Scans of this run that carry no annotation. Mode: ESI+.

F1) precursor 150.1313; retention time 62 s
90.981 <16>, 91.055 <11>, 115.049 <13>, 120.080 <26>, 121.091 <19>, 122.097 <15>, 134.097 <96>, 135.105 <100>, 136.105 <16>, 150.130 <31>

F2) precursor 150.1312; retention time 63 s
91.057 <11>, 116.934 <10>, 117.056 <10>, 120.079 <16>, 132.083 <22>, 134.096 <59>, 134.944 <15>, 135.104 <100>, 136.109 <31>, 148.108 <10>

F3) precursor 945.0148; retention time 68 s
519.780 <72>, 730.741 <68>, 735.785 <60>, 769.812 <75>, 771.713 <68>, 776.674 <100>, 777.995 <56>, 835.530 <67>, 845.633 <77>, 852.662 <39>

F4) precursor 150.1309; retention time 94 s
88.953 <13>, 106.059 <11>, 107.076 <22>, 120.082 <28>, 121.091 <13>, 134.099 <61>, 134.941 <13>, 135.104 <100>, 136.105 <28>, 150.130 <30>

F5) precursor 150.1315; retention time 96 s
93.075 <12>, 106.068 <11>, 120.082 <31>, 120.935 <10>, 132.898 <10>, 134.095 <24>, 135.103 <100>, 135.944 <10>, 136.107 <18>, 148.108 <11>

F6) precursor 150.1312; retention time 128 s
96.079 <16>, 104.947 <16>, 105.070 <17>, 115.056 <30>, 118.070 <14>, 120.082 <39>, 133.978 <18>, 134.096 <53>, 135.104 <100>, 150.129 <19>

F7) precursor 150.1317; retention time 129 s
94.066 <12>, 106.062 <13>, 108.075 <10>, 118.064 <12>, 119.072 <20>, 120.083 <26>, 134.095 <35>, 135.104 <100>, 136.108 <12>, 150.130 <34>

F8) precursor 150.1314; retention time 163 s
103.050 <9>, 107.085 <8>, 119.071 <16>, 120.080 <33>, 121.088 <22>, 132.078 <8>, 134.096 <99>, 135.104 <100>, 136.109 <24>, 150.128 <14>

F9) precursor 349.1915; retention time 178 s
138.967 <76>, 157.907 <82>, 182.933 <76>, 194.904 <100>, 202.937 <99>, 251.846 <84>, 282.844 <79>, 311.384 <95>, 313.925 <100>, 330.394 <78>

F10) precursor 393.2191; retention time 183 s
144.984 <68>, 148.952 <84>, 183.955 <79>, 228.918 <73>, 271.842 <76>, 293.889 <70>, 307.174 <100>, 318.715 <84>, 325.146 <70>, 368.877 <68>

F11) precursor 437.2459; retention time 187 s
141.068 <86>, 253.055 <89>, 275.087 <80>, 292.887 <96>, 293.340 <83>, 297.884 <89>, 311.887 <100>, 338.848 <86>, 366.855 <96>, 376.369 <80>

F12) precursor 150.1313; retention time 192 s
104.048 <7>, 115.013 <7>, 120.080 <20>, 123.101 <8>, 132.080 <7>, 133.081 <8>, 134.095 <67>, 135.104 <100>, 135.132 <8>, 136.108 <17>

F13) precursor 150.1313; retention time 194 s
92.051 <7>, 103.052 <8>, 115.049 <8>, 119.069 <7>, 120.081 <27>, 120.970 <7>, 132.080 <7>, 134.095 <52>, 135.104 <100>, 136.106 <20>

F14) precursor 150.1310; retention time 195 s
91.054 <9>, 104.048 <9>, 106.066 <8>, 115.057 <9>, 118.066 <8>, 120.080 <36>, 133.091 <8>, 134.095 <100>, 135.104 <85>, 136.108 <34>

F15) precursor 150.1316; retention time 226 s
91.055 <6>, 106.065 <10>, 116.936 <10>, 117.069 <7>, 118.064 <9>, 120.082 <31>, 134.097 <75>, 135.104 <100>, 136.107 <22>, 150.128 <19>

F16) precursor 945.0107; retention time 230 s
107.964 <100>, 295.153 <67>, 383.226 <78>, 384.731 <75>, 448.117 <81>, 710.321 <87>, 710.782 <78>, 727.309 <81>, 761.708 <82>, 865.966 <67>

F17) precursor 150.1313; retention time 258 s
106.066 <14>, 107.073 <9>, 119.073 <6>, 120.081 <19>, 121.084 <13>, 132.083 <6>, 134.097 <49>, 135.104 <100>, 136.108 <6>, 136.126 <6>

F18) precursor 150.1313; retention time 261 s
105.070 <4>, 107.074 <6>, 119.063 <4>, 120.081 <21>, 121.078 <4>, 134.097 <60>, 135.104 <100>, 136.108 <19>, 140.962 <6>, 150.128 <23>

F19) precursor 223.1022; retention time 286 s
104.952 <13>, 105.074 <11>, 121.027 <21>, 122.037 <18>, 134.945 <12>, 136.936 <14>, 149.023 <100>, 150.030 <12>, 152.950 <30>, 162.937 <21>

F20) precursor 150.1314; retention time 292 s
73.947 <4>, 93.073 <4>, 107.073 <4>, 118.064 <6>, 120.081 <18>, 121.083 <6>, 122.063 <5>, 134.096 <75>, 135.104 <100>, 136.108 <19>

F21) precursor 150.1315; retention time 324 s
93.067 <3>, 115.056 <4>, 117.067 <5>, 120.079 <13>, 121.086 <8>, 134.096 <49>, 135.066 <4>, 135.104 <100>, 136.107 <16>, 150.128 <19>

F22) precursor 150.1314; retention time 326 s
93.071 <8>, 94.080 <4>, 108.085 <5>, 118.062 <4>, 119.077 <5>, 120.079 <18>, 134.096 <55>, 135.104 <100>, 136.108 <13>, 150.128 <19>

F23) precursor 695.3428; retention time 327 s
163.147 <74>, 267.121 <100>, 279.078 <84>, 339.108 <73>, 357.168 <77>, 388.946 <74>, 425.266 <83>, 429.153 <90>, 534.272 <74>, 693.432 <99>

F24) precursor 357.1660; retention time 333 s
147.030 <50>, 156.036 <44>, 195.102 <81>, 217.039 <27>, 220.018 <31>, 261.035 <29>, 276.130 <100>, 293.058 <28>, 315.165 <52>, 316.162 <47>

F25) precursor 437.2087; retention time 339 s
167.108 <86>, 196.062 <97>, 222.066 <80>, 227.097 <86>, 269.142 <80>, 298.176 <82>, 329.210 <84>, 359.022 <87>, 361.076 <82>, 379.957 <100>

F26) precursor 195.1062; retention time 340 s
91.055 <17>, 95.049 <25>, 121.029 <100>, 122.033 <13>, 122.962 <16>, 140.960 <14>, 148.043 <16>, 149.056 <23>, 156.966 <14>, 174.977 <14>

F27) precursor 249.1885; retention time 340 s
98.977 <32>, 107.085 <100>, 110.976 <43>, 119.084 <31>, 122.953 <24>, 123.037 <34>, 133.065 <34>, 135.082 <27>, 181.070 <22>, 202.972 <24>

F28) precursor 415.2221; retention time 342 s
91.057 <21>, 107.086 <24>, 119.086 <100>, 135.080 <25>, 196.076 <15>, 215.125 <15>, 219.110 <15>, 257.120 <12>, 318.859 <17>, 356.165 <16>

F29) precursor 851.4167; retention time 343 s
203.031 <9>, 339.204 <11>, 433.237 <10>, 435.190 <8>, 437.194 <100>, 438.093 <10>, 438.198 <37>, 439.347 <10>, 565.094 <10>, 808.007 <10>

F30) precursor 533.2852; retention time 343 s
95.085 <91>, 181.148 <86>, 203.057 <93>, 271.104 <83>, 355.186 <77>, 355.392 <84>, 386.177 <81>, 386.964 <100>, 390.865 <80>, 449.846 <81>

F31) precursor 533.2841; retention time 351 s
104.107 <100>, 132.103 <19>, 135.006 <21>, 151.083 <25>, 210.081 <18>, 269.158 <20>, 335.887 <19>, 349.176 <18>, 421.956 <22>, 475.455 <21>

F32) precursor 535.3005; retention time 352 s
104.107 <93>, 121.100 <60>, 181.094 <56>, 190.930 <53>, 239.049 <53>, 333.968 <56>, 337.952 <66>, 350.982 <54>, 373.240 <53>, 533.269 <100>

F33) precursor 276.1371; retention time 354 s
105.071 <15>, 109.020 <16>, 112.990 <30>, 131.002 <100>, 147.031 <16>, 149.013 <41>, 156.037 <17>, 158.992 <16>, 203.024 <15>, 233.033 <15>

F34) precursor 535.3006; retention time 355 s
104.107 <100>, 132.102 <47>, 159.128 <25>, 203.074 <25>, 239.089 <20>, 276.128 <21>, 316.849 <21>, 417.427 <20>, 423.434 <22>, 533.288 <25>

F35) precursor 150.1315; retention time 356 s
91.053 <4>, 103.050 <5>, 106.068 <3>, 118.066 <3>, 120.080 <13>, 121.085 <5>, 134.096 <51>, 135.104 <100>, 136.107 <15>, 148.118 <3>

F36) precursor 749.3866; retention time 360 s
181.115 <71>, 383.686 <85>, 425.197 <100>, 510.072 <72>, 522.876 <78>, 561.712 <83>, 574.791 <77>, 661.342 <86>, 747.374 <71>, 747.500 <75>

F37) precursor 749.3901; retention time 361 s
140.082 <76>, 336.285 <68>, 369.130 <82>, 393.225 <68>, 452.873 <71>, 539.775 <68>, 558.748 <89>, 569.782 <68>, 643.914 <100>, 675.243 <95>

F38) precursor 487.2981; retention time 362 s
104.107 <100>, 124.079 <58>, 142.046 <58>, 153.019 <84>, 188.914 <73>, 206.082 <74>, 280.147 <55>, 427.262 <73>, 429.227 <55>, 441.803 <57>

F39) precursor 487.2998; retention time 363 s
88.057 <89>, 176.046 <89>, 183.059 <90>, 214.911 <78>, 247.235 <89>, 304.918 <76>, 316.112 <90>, 387.155 <94>, 391.037 <100>, 403.340 <94>

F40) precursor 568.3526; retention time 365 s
104.107 <34>, 105.112 <5>, 125.000 <7>, 184.074 <100>, 185.075 <6>, 250.179 <4>, 258.115 <5>, 259.117 <5>, 550.328 <13>, 551.379 <4>

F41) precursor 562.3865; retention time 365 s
103.042 <10>, 104.107 <100>, 132.102 <38>, 137.095 <10>, 158.965 <14>, 178.111 <21>, 360.887 <10>, 363.219 <12>, 412.833 <11>, 491.351 <10>

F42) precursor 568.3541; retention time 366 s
104.107 <28>, 105.111 <5>, 125.002 <8>, 126.002 <3>, 166.062 <7>, 175.105 <4>, 181.021 <4>, 184.073 <100>, 185.080 <7>, 550.335 <6>

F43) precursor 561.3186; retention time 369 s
104.105 <100>, 253.143 <34>, 288.921 <37>, 301.988 <32>, 310.833 <34>, 329.162 <40>, 414.929 <35>, 428.963 <41>, 442.493 <39>, 455.175 <36>

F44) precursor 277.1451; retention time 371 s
98.974 <34>, 121.099 <28>, 127.038 <25>, 129.031 <24>, 131.001 <100>, 143.070 <24>, 147.038 <33>, 149.015 <64>, 198.960 <43>, 251.047 <27>

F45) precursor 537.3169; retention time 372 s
164.076 <79>, 265.108 <73>, 305.203 <73>, 317.171 <75>, 332.874 <84>, 393.304 <100>, 421.858 <84>, 475.260 <76>, 479.364 <75>, 530.787 <76>

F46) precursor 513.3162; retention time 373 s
107.966 <75>, 121.065 <93>, 123.079 <87>, 159.120 <76>, 191.186 <100>, 316.849 <76>, 327.141 <87>, 387.156 <79>, 450.256 <76>, 489.536 <98>

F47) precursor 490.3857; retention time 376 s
104.107 <100>, 105.113 <7>, 132.102 <55>, 133.110 <7>, 178.105 <16>, 179.915 <8>, 251.083 <7>, 252.147 <10>, 371.021 <7>, 434.294 <7>

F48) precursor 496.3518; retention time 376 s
104.107 <40>, 167.108 <12>, 184.073 <100>, 251.096 <12>, 281.087 <10>, 300.894 <12>, 313.272 <12>, 361.242 <11>, 421.417 <11>, 479.314 <10>

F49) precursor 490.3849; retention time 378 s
104.108 <100>, 105.113 <45>, 207.072 <45>, 217.974 <50>, 225.041 <51>, 233.068 <45>, 288.922 <44>, 308.865 <48>, 423.912 <45>, 441.928 <55>

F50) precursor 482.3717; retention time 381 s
104.107 <100>, 105.112 <20>, 107.085 <19>, 124.999 <32>, 184.073 <49>, 214.920 <11>, 319.340 <11>, 405.241 <12>, 421.200 <16>, 482.367 <23>

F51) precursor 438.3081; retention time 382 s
135.112 <6>, 167.146 <6>, 265.951 <7>, 266.282 <100>, 267.290 <23>, 284.295 <35>, 322.902 <8>, 347.203 <8>, 364.263 <6>, 365.262 <6>

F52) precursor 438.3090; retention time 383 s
229.949 <10>, 264.091 <10>, 266.283 <100>, 267.289 <24>, 268.286 <11>, 269.132 <9>, 284.296 <12>, 295.220 <9>, 364.266 <14>, 400.352 <9>

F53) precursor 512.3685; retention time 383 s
111.046 <17>, 145.091 <18>, 147.088 <13>, 181.083 <16>, 220.928 <15>, 266.185 <16>, 277.180 <14>, 353.258 <19>, 453.280 <100>, 454.287 <20>

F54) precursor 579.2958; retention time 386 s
149.025 <11>, 189.086 <10>, 249.002 <17>, 279.156 <10>, 341.056 <15>, 353.266 <100>, 354.269 <34>, 356.288 <11>, 361.382 <10>, 365.144 <11>

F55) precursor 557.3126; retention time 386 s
137.132 <17>, 141.166 <17>, 239.236 <74>, 240.235 <25>, 257.244 <19>, 257.274 <15>, 261.147 <18>, 313.275 <100>, 314.275 <28>, 334.194 <15>

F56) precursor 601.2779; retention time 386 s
110.017 <89>, 137.058 <85>, 192.945 <88>, 275.104 <89>, 323.139 <91>, 375.042 <89>, 392.243 <88>, 468.830 <89>, 479.277 <99>, 526.752 <100>

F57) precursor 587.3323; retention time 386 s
109.098 <82>, 173.102 <84>, 181.126 <100>, 293.163 <89>, 327.137 <98>, 387.285 <92>, 455.818 <87>, 455.848 <95>, 463.014 <89>, 533.248 <85>

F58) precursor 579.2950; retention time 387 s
193.084 <15>, 212.985 <18>, 230.986 <13>, 341.052 <38>, 353.266 <100>, 354.276 <25>, 363.208 <14>, 396.283 <15>, 453.272 <21>, 576.343 <23>

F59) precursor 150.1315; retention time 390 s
103.056 <4>, 106.069 <4>, 107.074 <5>, 119.072 <3>, 120.081 <24>, 121.082 <4>, 134.096 <70>, 135.104 <100>, 136.106 <16>, 150.128 <25>

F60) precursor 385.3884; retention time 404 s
121.100 <5>, 151.152 <7>, 171.091 <8>, 199.053 <7>, 203.108 <6>, 206.932 <6>, 306.938 <6>, 312.011 <8>, 324.325 <100>, 325.336 <22>

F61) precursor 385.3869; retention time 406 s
113.132 <12>, 137.056 <12>, 139.003 <13>, 155.037 <12>, 165.167 <12>, 167.067 <13>, 241.938 <16>, 324.328 <100>, 325.330 <14>, 339.058 <16>

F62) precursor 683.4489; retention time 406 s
116.070 <68>, 267.164 <72>, 351.192 <68>, 393.139 <62>, 401.158 <91>, 412.166 <70>, 490.470 <87>, 517.838 <100>, 519.165 <67>, 591.390 <68>

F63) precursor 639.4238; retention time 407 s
221.160 <100>, 237.112 <56>, 251.128 <59>, 310.133 <56>, 321.154 <54>, 349.270 <51>, 407.252 <54>, 435.323 <51>, 449.243 <52>, 591.303 <56>

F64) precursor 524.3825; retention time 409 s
104.108 <27>, 125.025 <7>, 184.074 <100>, 184.130 <8>, 185.080 <8>, 314.882 <8>, 341.304 <11>, 351.214 <7>, 396.881 <8>, 426.248 <8>

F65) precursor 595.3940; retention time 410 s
175.946 <98>, 197.109 <80>, 201.124 <85>, 324.127 <82>, 339.178 <95>, 419.177 <100>, 438.284 <97>, 461.183 <88>, 464.848 <88>, 465.531 <83>

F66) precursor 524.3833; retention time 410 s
73.949 <16>, 105.113 <18>, 135.004 <20>, 184.073 <100>, 185.085 <22>, 247.035 <17>, 315.161 <18>, 341.304 <40>, 506.355 <17>, 506.384 <18>

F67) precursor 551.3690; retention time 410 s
175.068 <97>, 248.956 <86>, 298.915 <95>, 308.201 <84>, 325.160 <87>, 336.245 <92>, 367.171 <84>, 381.308 <100>, 405.286 <91>, 474.345 <84>

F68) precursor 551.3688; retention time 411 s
135.008 <79>, 163.076 <90>, 207.998 <91>, 223.158 <100>, 270.326 <84>, 283.109 <82>, 305.200 <85>, 390.762 <82>, 445.290 <82>, 447.388 <82>

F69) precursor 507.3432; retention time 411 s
142.065 <86>, 270.970 <100>, 287.149 <87>, 305.916 <90>, 319.884 <94>, 339.152 <83>, 375.844 <87>, 397.058 <80>, 427.139 <80>, 505.336 <82>

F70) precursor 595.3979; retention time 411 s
195.099 <86>, 232.033 <84>, 243.205 <76>, 265.095 <93>, 318.171 <84>, 368.236 <77>, 467.211 <74>, 483.189 <100>, 508.872 <90>, 535.359 <86>

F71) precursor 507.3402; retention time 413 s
173.080 <94>, 181.083 <82>, 200.050 <90>, 207.092 <97>, 277.213 <98>, 349.191 <84>, 408.811 <79>, 421.327 <88>, 447.334 <81>, 505.086 <100>

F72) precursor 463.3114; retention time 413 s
156.079 <92>, 181.094 <98>, 189.165 <88>, 312.151 <91>, 347.289 <100>, 351.185 <100>, 365.305 <92>, 374.283 <95>, 377.207 <98>, 392.333 <88>

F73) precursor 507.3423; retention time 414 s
128.954 <100>, 193.083 <87>, 317.199 <72>, 329.206 <86>, 336.895 <74>, 341.145 <72>, 360.890 <75>, 447.363 <72>, 449.200 <72>, 460.319 <86>

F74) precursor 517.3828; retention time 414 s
104.105 <100>, 175.954 <24>, 275.153 <24>, 282.892 <29>, 415.295 <27>, 416.324 <29>, 422.922 <31>, 440.027 <27>, 459.303 <28>, 497.253 <24>

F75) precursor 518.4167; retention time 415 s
104.108 <100>, 132.105 <33>, 151.085 <19>, 181.155 <18>, 237.117 <18>, 264.176 <16>, 305.238 <16>, 320.162 <16>, 355.887 <20>, 474.245 <20>

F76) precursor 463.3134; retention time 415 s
219.024 <26>, 246.903 <25>, 280.924 <32>, 294.317 <100>, 312.325 <25>, 350.956 <26>, 392.306 <32>, 405.295 <28>, 416.256 <26>, 441.226 <27>

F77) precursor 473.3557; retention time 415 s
135.005 <76>, 164.923 <87>, 183.060 <97>, 197.072 <96>, 212.143 <81>, 275.156 <100>, 287.206 <98>, 331.148 <79>, 378.809 <84>, 404.869 <87>

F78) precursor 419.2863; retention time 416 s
123.077 <72>, 135.006 <71>, 169.103 <75>, 247.163 <80>, 261.163 <75>, 262.148 <74>, 293.142 <72>, 307.359 <100>, 340.936 <78>, 373.898 <72>

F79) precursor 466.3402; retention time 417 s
155.012 <12>, 169.053 <12>, 291.193 <11>, 294.314 <100>, 295.316 <28>, 312.326 <55>, 313.329 <20>, 392.295 <21>, 448.327 <14>, 464.311 <14>

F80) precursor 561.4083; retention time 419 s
107.964 <80>, 253.105 <78>, 263.122 <100>, 288.924 <87>, 303.158 <81>, 363.154 <83>, 388.158 <100>, 401.205 <87>, 440.816 <86>, 515.181 <81>

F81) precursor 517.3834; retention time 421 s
107.968 <100>, 152.068 <78>, 169.051 <73>, 203.102 <81>, 362.836 <89>, 390.849 <77>, 414.277 <82>, 414.837 <73>, 419.316 <77>, 474.956 <72>

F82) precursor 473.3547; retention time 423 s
135.003 <100>, 139.113 <51>, 177.083 <43>, 207.084 <44>, 232.928 <42>, 251.086 <46>, 342.150 <47>, 374.094 <58>, 375.277 <45>, 458.340 <41>

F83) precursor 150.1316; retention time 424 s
93.071 <2>, 106.064 <5>, 108.080 <3>, 115.055 <3>, 120.081 <28>, 122.098 <4>, 134.096 <56>, 135.104 <100>, 136.108 <16>

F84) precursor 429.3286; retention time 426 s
157.068 <77>, 209.076 <83>, 253.162 <72>, 262.110 <70>, 267.173 <100>, 315.228 <90>, 332.217 <77>, 348.864 <82>, 354.870 <96>, 392.278 <75>

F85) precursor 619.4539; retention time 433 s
97.102 <85>, 269.125 <70>, 291.156 <66>, 294.186 <88>, 302.134 <72>, 330.906 <66>, 336.263 <61>, 393.956 <68>, 399.123 <68>, 475.312 <100>

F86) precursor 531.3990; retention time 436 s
123.116 <79>, 167.072 <94>, 192.948 <78>, 263.164 <81>, 265.990 <100>, 294.903 <79>, 359.217 <97>, 361.280 <92>, 489.284 <83>, 494.337 <93>

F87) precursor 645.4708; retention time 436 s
104.107 <100>, 105.113 <40>, 132.103 <38>, 183.121 <40>, 199.156 <37>, 383.214 <37>, 385.305 <39>, 401.205 <43>, 415.189 <37>, 575.315 <52>

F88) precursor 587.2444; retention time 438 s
107.966 <100>, 300.835 <67>, 301.014 <68>, 324.909 <60>, 381.183 <58>, 470.806 <60>, 483.209 <62>, 484.226 <54>, 528.238 <58>, 544.240 <58>

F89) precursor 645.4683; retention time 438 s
136.062 <85>, 203.139 <88>, 233.083 <74>, 309.204 <75>, 317.135 <80>, 450.864 <72>, 498.150 <75>, 528.378 <80>, 528.831 <72>, 645.463 <100>

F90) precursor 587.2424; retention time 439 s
147.115 <88>, 175.951 <100>, 305.920 <70>, 308.159 <75>, 360.876 <88>, 388.841 <77>, 491.245 <72>, 543.226 <78>, 544.284 <97>, 585.403 <91>

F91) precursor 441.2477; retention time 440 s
153.051 <87>, 185.136 <79>, 273.973 <82>, 315.119 <66>, 330.055 <66>, 330.251 <93>, 331.112 <76>, 373.233 <66>, 400.839 <77>, 425.233 <100>

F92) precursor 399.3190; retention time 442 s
134.946 <100>, 157.016 <70>, 160.040 <73>, 189.017 <73>, 193.084 <70>, 194.927 <75>, 205.920 <67>, 262.062 <90>, 305.214 <75>, 384.138 <70>

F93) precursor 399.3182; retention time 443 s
107.089 <65>, 113.094 <70>, 188.938 <82>, 194.944 <78>, 217.100 <64>, 260.906 <72>, 269.148 <61>, 287.140 <100>, 309.190 <74>, 327.871 <67>

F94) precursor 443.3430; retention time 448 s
148.125 <70>, 312.306 <77>, 374.918 <69>, 383.830 <100>, 413.071 <97>, 425.303 <69>, 426.186 <83>, 426.844 <77>, 441.220 <89>, 441.297 <72>

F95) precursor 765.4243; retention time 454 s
135.052 <31>, 158.963 <17>, 467.327 <16>, 562.263 <17>, 592.367 <17>, 593.339 <21>, 635.325 <28>, 653.341 <100>, 654.348 <73>, 655.356 <25>

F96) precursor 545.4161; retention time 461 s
137.062 <76>, 140.075 <78>, 140.960 <80>, 295.153 <78>, 295.190 <100>, 298.891 <83>, 313.150 <70>, 333.281 <68>, 342.887 <72>, 483.228 <84>

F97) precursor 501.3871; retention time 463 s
158.962 <83>, 182.019 <78>, 224.916 <72>, 227.952 <88>, 236.964 <94>, 257.104 <100>, 302.888 <80>, 320.817 <72>, 341.237 <71>, 437.221 <75>

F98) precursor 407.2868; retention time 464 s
132.101 <34>, 169.040 <41>, 200.949 <34>, 225.908 <34>, 270.914 <37>, 295.147 <100>, 296.150 <40>, 309.036 <39>, 342.396 <62>, 349.265 <41>

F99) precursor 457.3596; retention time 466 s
123.079 <62>, 124.121 <75>, 226.947 <62>, 237.915 <81>, 299.191 <68>, 313.206 <100>, 332.220 <68>, 342.876 <65>, 392.858 <62>, 455.265 <63>

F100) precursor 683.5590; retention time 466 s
115.073 <12>, 224.117 <14>, 293.136 <11>, 310.154 <14>, 353.267 <100>, 354.271 <40>, 367.881 <12>, 422.317 <12>, 471.139 <14>, 559.765 <11>

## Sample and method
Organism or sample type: Acropora yongei
MS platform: maXis
Sample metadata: extract: 70% methanol; material: coral tissue extract; method: C18 UPLC, positive ESI, maXis Q-TOF
Title: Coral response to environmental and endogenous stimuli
